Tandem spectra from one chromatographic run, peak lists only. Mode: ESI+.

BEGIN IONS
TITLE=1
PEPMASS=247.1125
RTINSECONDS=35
84.043 47
86.100 28
114.090 20
118.087 100
184.096 40
185.066 21
187.074 26
192.089 22
221.013 25
229.120 21
END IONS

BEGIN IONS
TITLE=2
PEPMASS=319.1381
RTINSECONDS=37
84.078 8
99.082 10
144.104 7
185.116 8
194.003 8
256.251 8
305.935 7
317.170 10
317.202 10
319.139 100
END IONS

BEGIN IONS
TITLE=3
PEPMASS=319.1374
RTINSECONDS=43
86.099 4
100.020 3
147.075 4
150.058 5
177.058 7
264.103 3
299.015 4
299.082 3
317.178 3
319.135 100
END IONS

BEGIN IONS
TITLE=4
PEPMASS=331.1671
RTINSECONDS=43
120.080 56
121.086 13
143.121 6
149.061 10
164.076 7
166.035 7
166.085 100
272.132 6
286.776 6
329.182 9
END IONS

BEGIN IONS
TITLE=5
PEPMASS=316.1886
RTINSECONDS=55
97.026 16
116.076 16
163.008 10
173.106 11
200.113 11
201.129 12
215.145 23
217.119 100
218.117 16
316.189 46
END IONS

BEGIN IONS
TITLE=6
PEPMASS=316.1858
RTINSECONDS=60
181.015 8
189.015 9
199.109 16
200.141 17
215.139 100
224.031 11
254.081 10
264.046 8
298.171 13
316.188 71
END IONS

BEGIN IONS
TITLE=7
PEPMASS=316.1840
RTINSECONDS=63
162.013 10
171.113 10
173.132 9
199.110 21
200.114 14
203.102 18
214.931 14
215.138 100
299.093 9
316.187 80
END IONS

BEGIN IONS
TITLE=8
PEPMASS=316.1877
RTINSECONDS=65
86.099 10
127.084 15
134.047 13
182.050 19
183.054 11
200.112 9
214.887 10
215.140 50
216.146 22
316.190 100
END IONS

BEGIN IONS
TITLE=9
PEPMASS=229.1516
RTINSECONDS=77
86.097 10
116.069 6
124.993 5
138.103 5
163.942 6
173.015 5
182.955 5
186.956 14
202.215 5
229.153 100
END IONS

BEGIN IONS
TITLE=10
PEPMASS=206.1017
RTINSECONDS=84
118.066 8
142.065 5
144.080 15
146.060 47
147.061 6
159.091 8
170.058 4
188.070 100
189.073 15
206.103 6
END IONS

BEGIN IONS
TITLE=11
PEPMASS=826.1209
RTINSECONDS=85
188.073 24
205.096 31
288.984 7
414.958 9
503.130 7
516.705 9
540.007 10
621.950 8
622.026 100
623.060 17
END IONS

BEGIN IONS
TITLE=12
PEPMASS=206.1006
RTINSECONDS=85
118.066 21
130.068 5
143.072 5
144.080 24
146.060 51
147.061 5
159.091 8
170.064 6
188.070 100
189.075 22
END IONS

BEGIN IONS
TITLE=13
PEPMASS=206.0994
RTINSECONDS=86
118.065 9
130.065 4
132.081 4
143.075 4
144.080 17
146.060 46
159.090 6
170.059 4
188.071 100
189.074 12
END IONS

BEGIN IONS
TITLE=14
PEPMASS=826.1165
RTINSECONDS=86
117.055 6
188.071 25
205.097 47
247.939 6
280.955 5
438.739 6
540.003 10
622.028 100
623.025 19
806.315 5
END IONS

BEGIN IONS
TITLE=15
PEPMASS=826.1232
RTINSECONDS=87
188.072 13
205.097 34
269.945 4
351.978 4
476.002 4
558.014 6
621.972 4
622.030 100
623.034 15
772.150 4
END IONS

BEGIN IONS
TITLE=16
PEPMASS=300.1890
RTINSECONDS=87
89.058 8
98.063 10
102.093 10
126.878 8
165.023 8
187.107 100
225.073 13
252.924 9
278.083 9
300.191 52
END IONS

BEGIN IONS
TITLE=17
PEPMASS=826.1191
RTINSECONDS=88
146.061 5
188.073 15
189.073 6
205.098 38
227.925 5
476.003 8
540.004 6
622.027 100
623.034 14
624.025 5
END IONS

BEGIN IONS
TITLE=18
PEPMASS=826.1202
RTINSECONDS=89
146.066 3
188.069 23
205.097 20
309.949 4
475.990 5
540.011 3
558.018 3
622.031 100
623.034 15
END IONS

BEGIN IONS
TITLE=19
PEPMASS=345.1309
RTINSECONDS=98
132.045 12
145.107 11
151.068 10
217.081 12
232.106 12
284.114 14
286.993 12
327.104 13
328.137 14
345.128 100
END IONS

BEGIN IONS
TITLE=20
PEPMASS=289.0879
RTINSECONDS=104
100.980 8
155.086 6
159.081 8
160.075 7
167.109 8
189.120 6
229.164 6
239.980 7
263.197 9
289.090 100
END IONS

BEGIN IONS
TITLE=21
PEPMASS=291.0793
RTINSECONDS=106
144.083 10
145.015 11
199.127 10
207.060 11
221.044 15
259.823 11
272.246 11
289.086 100
289.178 12
291.082 48
END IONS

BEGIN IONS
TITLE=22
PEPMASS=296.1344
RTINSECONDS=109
137.037 7
156.078 6
164.094 100
166.936 6
239.080 7
248.878 7
254.005 6
285.101 9
293.798 6
296.133 35
END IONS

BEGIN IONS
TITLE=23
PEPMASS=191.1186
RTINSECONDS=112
86.095 8
126.947 9
130.065 100
132.080 14
149.968 9
162.053 19
174.090 53
175.095 7
181.001 8
191.116 61
END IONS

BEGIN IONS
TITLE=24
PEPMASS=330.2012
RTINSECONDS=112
138.055 8
185.125 7
216.899 9
217.117 100
218.117 9
231.116 6
296.957 7
314.169 7
328.226 7
330.199 50
END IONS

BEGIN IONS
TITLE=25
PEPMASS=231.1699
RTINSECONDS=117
86.096 10
97.025 10
129.101 10
130.090 8
132.099 9
159.103 11
185.162 14
207.038 10
212.141 13
231.167 100
END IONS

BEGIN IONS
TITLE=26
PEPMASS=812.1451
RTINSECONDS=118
109.908 4
130.066 27
131.066 6
132.078 6
133.090 4
174.093 43
191.118 100
192.121 13
338.819 4
547.044 4
END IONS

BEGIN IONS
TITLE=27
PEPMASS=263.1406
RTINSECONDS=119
86.095 98
128.070 52
146.066 57
151.067 63
162.075 63
213.092 52
217.144 59
246.121 63
259.067 78
261.126 100
END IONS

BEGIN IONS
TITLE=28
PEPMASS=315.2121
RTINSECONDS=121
107.080 8
157.097 7
167.090 6
197.131 15
198.135 7
215.110 10
215.138 100
216.147 18
229.154 8
313.204 6
END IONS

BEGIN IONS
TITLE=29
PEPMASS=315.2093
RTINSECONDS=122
85.029 4
157.095 8
169.136 7
185.090 5
197.129 16
215.138 100
216.101 5
216.139 10
313.178 4
315.206 10
END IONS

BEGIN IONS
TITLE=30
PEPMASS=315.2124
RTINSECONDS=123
98.062 3
169.133 12
174.039 3
185.093 5
188.106 3
197.129 22
215.139 100
216.143 9
293.096 3
315.213 10
END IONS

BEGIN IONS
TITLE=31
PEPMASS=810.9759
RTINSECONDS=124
138.054 23
168.063 22
170.082 18
185.083 14
188.091 100
189.095 24
191.116 19
421.151 14
608.229 40
807.286 14
END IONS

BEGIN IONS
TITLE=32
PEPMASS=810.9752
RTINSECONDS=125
128.069 21
138.055 74
170.083 41
188.091 100
200.055 33
218.065 28
405.150 18
423.165 20
608.227 35
609.243 18
END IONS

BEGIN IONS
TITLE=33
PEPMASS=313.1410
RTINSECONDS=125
169.135 10
197.130 26
208.099 8
215.139 100
216.100 11
216.141 16
236.089 10
253.113 8
277.116 8
278.101 15
END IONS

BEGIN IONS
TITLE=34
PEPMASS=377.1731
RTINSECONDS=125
110.072 69
112.967 56
129.066 73
133.075 73
204.056 100
230.104 75
263.108 65
322.759 60
337.181 60
375.165 90
END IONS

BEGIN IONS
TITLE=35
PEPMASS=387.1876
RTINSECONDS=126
178.116 8
219.957 10
229.115 9
242.068 8
265.100 10
297.151 18
321.155 7
344.054 7
384.690 10
387.189 100
END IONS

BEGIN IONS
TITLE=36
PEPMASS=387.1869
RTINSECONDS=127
211.122 7
220.118 5
238.042 6
279.144 7
284.100 5
297.156 24
369.197 5
385.171 6
385.258 5
387.189 100
END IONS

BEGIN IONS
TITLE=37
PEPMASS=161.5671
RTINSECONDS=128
112.085 18
117.158 17
124.036 14
126.042 44
134.090 15
137.013 15
139.051 84
145.016 25
148.055 100
149.008 13
END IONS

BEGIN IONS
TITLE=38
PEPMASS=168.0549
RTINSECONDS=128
103.958 5
125.986 6
126.045 17
135.049 5
140.058 5
143.993 5
146.044 11
162.007 5
163.027 4
168.056 100
END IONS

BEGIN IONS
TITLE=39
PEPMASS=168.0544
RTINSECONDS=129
84.958 9
113.035 10
117.037 5
120.024 4
126.045 23
127.052 6
130.046 4
139.052 22
155.048 11
168.055 100
END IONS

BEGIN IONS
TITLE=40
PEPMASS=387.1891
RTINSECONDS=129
120.073 3
179.088 3
196.101 6
229.152 4
261.135 4
297.156 23
298.156 7
360.750 4
369.181 5
387.187 100
END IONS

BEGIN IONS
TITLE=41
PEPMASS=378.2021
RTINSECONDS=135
157.077 15
169.135 19
177.113 17
197.125 19
231.099 26
277.084 18
279.132 100
353.125 15
376.193 67
378.199 83
END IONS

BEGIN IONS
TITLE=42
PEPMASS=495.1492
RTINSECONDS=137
107.087 9
117.065 8
136.078 12
163.110 10
203.106 7
319.139 8
375.203 8
376.831 9
453.190 7
495.145 100
END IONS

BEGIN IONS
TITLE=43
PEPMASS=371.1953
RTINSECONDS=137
111.048 45
130.067 48
149.136 47
197.046 60
202.104 59
283.175 100
296.981 67
342.136 48
353.187 51
358.006 53
END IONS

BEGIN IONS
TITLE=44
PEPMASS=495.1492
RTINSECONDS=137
178.010 4
207.115 4
239.089 6
247.110 4
283.146 4
375.198 6
411.190 5
448.152 4
492.185 4
495.148 100
END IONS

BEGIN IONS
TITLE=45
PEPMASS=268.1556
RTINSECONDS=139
91.066 13
116.109 12
133.086 18
145.063 14
175.180 12
189.044 12
215.114 12
244.917 12
251.146 14
268.158 100
END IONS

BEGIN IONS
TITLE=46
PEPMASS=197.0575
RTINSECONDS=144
97.995 4
113.070 5
115.007 4
120.080 16
142.040 6
155.971 7
156.976 5
168.060 17
176.033 7
197.058 100
END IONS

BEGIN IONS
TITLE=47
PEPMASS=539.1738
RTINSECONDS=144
113.061 8
245.122 8
272.172 8
322.112 7
364.094 7
385.173 7
419.223 14
513.950 7
537.243 11
539.177 100
END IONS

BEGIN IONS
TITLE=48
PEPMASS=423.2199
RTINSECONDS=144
120.084 11
165.963 12
183.142 14
242.072 11
309.994 11
322.145 11
377.032 13
405.161 13
421.152 18
423.223 100
END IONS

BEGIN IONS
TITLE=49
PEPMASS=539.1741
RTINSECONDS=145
210.117 4
234.159 4
261.159 4
263.088 5
399.106 4
419.227 8
499.958 5
515.520 5
536.132 4
539.174 100
END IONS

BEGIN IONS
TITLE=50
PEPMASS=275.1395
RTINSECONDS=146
105.020 10
117.060 9
124.078 10
140.004 9
159.088 13
216.746 10
264.019 10
266.107 9
273.074 10
275.138 100
END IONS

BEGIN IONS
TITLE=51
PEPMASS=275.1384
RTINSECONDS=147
86.096 5
130.062 6
132.079 5
178.087 7
184.074 9
185.073 6
202.086 13
219.087 5
229.099 5
275.138 100
END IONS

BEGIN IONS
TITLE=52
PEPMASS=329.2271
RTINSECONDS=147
86.097 9
169.135 5
183.149 6
211.144 9
215.139 100
216.141 10
229.155 37
230.151 5
327.195 3
329.223 15
END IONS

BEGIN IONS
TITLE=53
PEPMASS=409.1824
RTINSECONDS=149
183.113 2
198.073 1
207.052 1
290.208 1
306.143 1
349.180 4
358.302 1
360.967 2
407.190 28
409.184 100
END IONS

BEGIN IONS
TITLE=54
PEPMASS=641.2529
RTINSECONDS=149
89.061 17
133.086 26
156.012 10
177.113 9
271.032 13
371.228 100
372.231 16
END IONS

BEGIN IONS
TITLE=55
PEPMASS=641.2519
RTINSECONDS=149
89.060 16
133.087 25
156.012 15
177.112 8
271.031 15
371.227 100
372.231 16
373.233 5
END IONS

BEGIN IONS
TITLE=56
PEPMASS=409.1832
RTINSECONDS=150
349.184 11
407.189 100
409.186 15
END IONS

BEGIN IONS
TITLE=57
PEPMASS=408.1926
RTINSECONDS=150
349.184 54
350.187 11
408.192 100
END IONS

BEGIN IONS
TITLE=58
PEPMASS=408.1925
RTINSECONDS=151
349.185 53
350.188 10
408.193 100
END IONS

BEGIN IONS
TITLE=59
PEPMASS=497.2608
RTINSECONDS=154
153.104 6
173.100 7
231.091 6
272.038 11
311.080 8
398.728 8
492.245 6
494.605 9
495.196 7
497.255 100
END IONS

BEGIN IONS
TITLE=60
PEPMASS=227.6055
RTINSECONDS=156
89.060 7
139.051 19
145.017 40
161.065 53
163.030 24
183.078 55
189.044 33
190.048 7
205.092 100
207.054 57
END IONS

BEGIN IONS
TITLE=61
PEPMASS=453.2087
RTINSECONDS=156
393.210 14
451.215 100
453.210 67
END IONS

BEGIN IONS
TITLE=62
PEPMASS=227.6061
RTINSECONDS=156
139.053 19
145.018 28
161.065 56
163.029 30
174.073 23
181.040 15
183.077 67
189.044 46
205.091 100
207.053 37
END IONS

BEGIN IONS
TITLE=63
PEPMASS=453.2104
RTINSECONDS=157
393.209 15
451.215 100
453.215 9
END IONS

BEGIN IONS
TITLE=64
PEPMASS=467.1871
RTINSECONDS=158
349.183 5
407.190 18
465.195 100
467.188 18
END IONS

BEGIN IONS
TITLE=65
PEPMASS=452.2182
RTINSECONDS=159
393.210 55
394.210 10
395.213 3
452.218 100
END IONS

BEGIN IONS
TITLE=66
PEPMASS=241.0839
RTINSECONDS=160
140.034 7
146.042 15
163.031 10
168.057 13
181.061 24
190.065 15
203.075 16
212.079 12
229.154 7
241.082 100
END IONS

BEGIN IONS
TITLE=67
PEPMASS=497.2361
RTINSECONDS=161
136.073 1
180.088 2
253.149 1
265.099 2
314.211 1
323.002 1
353.083 1
494.325 1
495.257 4
497.236 100
END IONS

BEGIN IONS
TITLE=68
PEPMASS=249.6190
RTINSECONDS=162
145.017 33
161.065 50
163.027 32
174.075 13
183.078 44
189.045 20
205.092 54
207.053 47
227.104 100
233.071 56
END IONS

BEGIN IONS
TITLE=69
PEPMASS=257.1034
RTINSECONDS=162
138.033 39
147.038 14
160.046 15
182.059 19
203.067 10
204.074 17
205.016 14
235.093 14
249.039 15
257.103 100
END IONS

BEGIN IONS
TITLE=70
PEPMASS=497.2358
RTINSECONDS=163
437.235 11
495.241 100
497.239 17
END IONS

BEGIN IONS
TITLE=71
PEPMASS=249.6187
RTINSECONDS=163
139.052 19
161.065 39
163.027 14
174.072 13
183.079 18
189.043 13
205.091 50
207.052 28
227.104 100
233.069 40
END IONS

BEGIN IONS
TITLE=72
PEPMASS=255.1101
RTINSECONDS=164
139.053 11
152.062 7
161.063 23
174.072 8
181.063 10
183.074 12
205.090 20
227.103 8
247.079 8
255.109 100
END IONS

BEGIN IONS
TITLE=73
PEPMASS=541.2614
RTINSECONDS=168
481.262 18
539.267 100
541.262 70
END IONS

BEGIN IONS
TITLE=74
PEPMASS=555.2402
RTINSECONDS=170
437.234 5
495.240 15
496.247 4
553.246 100
555.242 28
END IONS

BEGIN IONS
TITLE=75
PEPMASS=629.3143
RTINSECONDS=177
304.139 1
315.162 2
315.659 1
316.157 1
528.177 1
557.114 1
558.586 1
627.325 2
627.377 1
629.314 100
END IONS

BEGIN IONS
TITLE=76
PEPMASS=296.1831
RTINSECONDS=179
89.061 100
102.069 22
111.071 10
124.083 6
133.086 59
146.098 8
155.094 9
177.112 39
199.125 7
221.136 11
END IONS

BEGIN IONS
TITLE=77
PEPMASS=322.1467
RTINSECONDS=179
89.059 15
139.053 29
144.081 12
147.037 20
159.049 45
174.071 20
181.068 16
225.088 30
253.087 13
322.148 100
END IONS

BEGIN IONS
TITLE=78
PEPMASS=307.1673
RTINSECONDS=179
126.092 11
133.089 13
136.077 39
138.091 42
139.094 11
152.070 25
164.071 100
165.073 17
182.079 30
289.153 11
END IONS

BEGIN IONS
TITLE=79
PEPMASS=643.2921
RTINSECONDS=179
229.151 6
257.090 6
389.113 7
400.178 6
427.694 6
456.769 6
583.307 7
641.299 58
641.369 9
643.291 100
END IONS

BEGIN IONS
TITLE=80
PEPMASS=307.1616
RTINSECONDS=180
126.092 14
136.075 31
138.091 42
152.070 13
164.071 100
165.073 13
170.078 9
182.081 37
291.171 19
307.161 17
END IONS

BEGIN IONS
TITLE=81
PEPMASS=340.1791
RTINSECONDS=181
89.060 2
145.017 1
188.109 1
210.122 1
233.069 1
329.693 1
337.668 1
338.174 7
338.672 1
340.178 100
END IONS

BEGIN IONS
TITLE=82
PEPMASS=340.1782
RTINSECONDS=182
89.059 2
133.085 1
144.080 1
166.089 2
237.066 1
277.094 1
337.673 1
338.173 4
338.672 1
340.178 100
END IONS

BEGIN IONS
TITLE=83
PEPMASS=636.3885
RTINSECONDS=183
87.044 13
89.060 95
131.072 9
133.085 100
134.088 8
177.112 57
221.137 20
265.163 12
309.188 7
636.388 45
END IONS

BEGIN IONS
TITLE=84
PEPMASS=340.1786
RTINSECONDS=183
133.023 1
144.078 2
182.082 2
280.839 1
313.895 1
317.151 1
318.189 1
329.197 1
338.176 3
340.178 100
END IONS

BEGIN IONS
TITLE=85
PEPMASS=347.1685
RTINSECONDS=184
115.040 4
122.066 6
126.990 4
149.006 6
184.079 4
190.954 6
257.105 4
293.071 5
303.115 5
347.171 100
END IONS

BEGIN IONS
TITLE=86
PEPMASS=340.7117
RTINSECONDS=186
80.055 14
89.060 100
102.068 19
124.080 17
133.087 82
146.094 7
155.099 21
177.112 35
199.127 6
221.139 8
END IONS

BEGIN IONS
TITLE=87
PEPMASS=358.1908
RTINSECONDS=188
89.058 80
103.042 100
133.087 96
144.076 45
151.065 89
173.080 48
177.114 55
188.104 55
232.130 51
351.200 40
END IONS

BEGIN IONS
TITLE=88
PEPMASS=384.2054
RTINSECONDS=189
89.059 5
133.089 2
144.076 3
166.096 2
177.113 2
188.103 2
373.718 2
381.698 5
382.197 3
384.205 100
END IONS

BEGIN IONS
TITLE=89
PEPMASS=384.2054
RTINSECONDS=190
89.059 5
133.086 6
144.076 4
166.091 5
188.104 3
373.216 2
373.713 3
381.701 5
382.202 4
384.205 100
END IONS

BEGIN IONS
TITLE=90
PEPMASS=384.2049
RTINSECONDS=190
89.059 6
133.087 3
144.076 7
166.090 5
177.111 4
188.104 2
210.118 2
381.697 10
382.199 4
384.206 100
END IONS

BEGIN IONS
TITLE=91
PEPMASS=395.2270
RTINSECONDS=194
89.060 100
133.085 55
144.076 41
166.090 53
177.113 56
188.102 23
221.139 18
232.131 14
265.166 11
395.226 17
END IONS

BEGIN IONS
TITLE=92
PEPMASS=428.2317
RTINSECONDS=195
89.060 6
133.087 6
166.090 4
177.110 3
188.104 7
210.117 3
417.239 7
425.727 8
426.225 3
428.232 100
END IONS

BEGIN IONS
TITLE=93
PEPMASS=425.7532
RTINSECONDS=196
89.060 100
133.085 80
166.091 33
177.112 44
188.104 45
210.117 28
232.131 31
254.143 24
417.242 49
417.746 19
END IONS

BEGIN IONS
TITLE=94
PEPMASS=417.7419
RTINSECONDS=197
89.060 100
133.087 70
144.079 38
166.090 60
177.113 25
188.104 43
210.118 35
221.141 13
232.131 14
254.144 11
END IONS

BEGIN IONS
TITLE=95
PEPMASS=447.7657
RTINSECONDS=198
89.060 100
133.085 71
144.076 43
166.091 45
177.112 48
188.103 58
210.117 33
232.129 33
254.145 20
439.253 86
END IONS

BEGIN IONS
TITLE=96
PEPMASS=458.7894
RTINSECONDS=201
89.060 100
133.085 75
144.078 20
166.090 27
177.112 58
188.104 18
199.127 13
210.117 15
221.138 26
457.235 24
END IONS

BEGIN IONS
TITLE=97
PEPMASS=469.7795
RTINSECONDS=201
89.060 100
133.087 68
144.076 26
177.114 41
188.104 46
210.117 23
232.131 38
254.143 36
461.268 48
461.769 20
END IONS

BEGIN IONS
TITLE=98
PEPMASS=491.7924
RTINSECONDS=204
89.060 100
133.085 63
166.091 29
177.111 32
188.103 38
193.049 24
210.117 30
232.131 28
483.280 53
483.780 36
END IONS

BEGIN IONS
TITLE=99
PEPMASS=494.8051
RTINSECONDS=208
80.055 10
87.043 17
89.060 87
124.079 12
133.085 100
146.093 9
155.100 21
177.112 58
199.125 17
221.141 19
END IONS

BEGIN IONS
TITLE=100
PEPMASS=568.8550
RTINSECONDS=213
89.060 86
133.086 100
144.077 19
177.112 45
188.104 15
210.119 19
221.140 23
232.129 22
243.154 16
567.301 51
END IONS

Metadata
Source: Homo sapiens
Acquired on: maXis impact HD
Study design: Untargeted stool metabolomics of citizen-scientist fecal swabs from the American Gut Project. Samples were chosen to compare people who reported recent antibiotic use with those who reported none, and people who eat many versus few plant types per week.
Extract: 90% ethanol-water
Material: stool (fecal swab)
Method: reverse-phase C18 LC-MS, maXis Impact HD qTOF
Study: American Gut Phase 1 - Metabolomics
MassIVE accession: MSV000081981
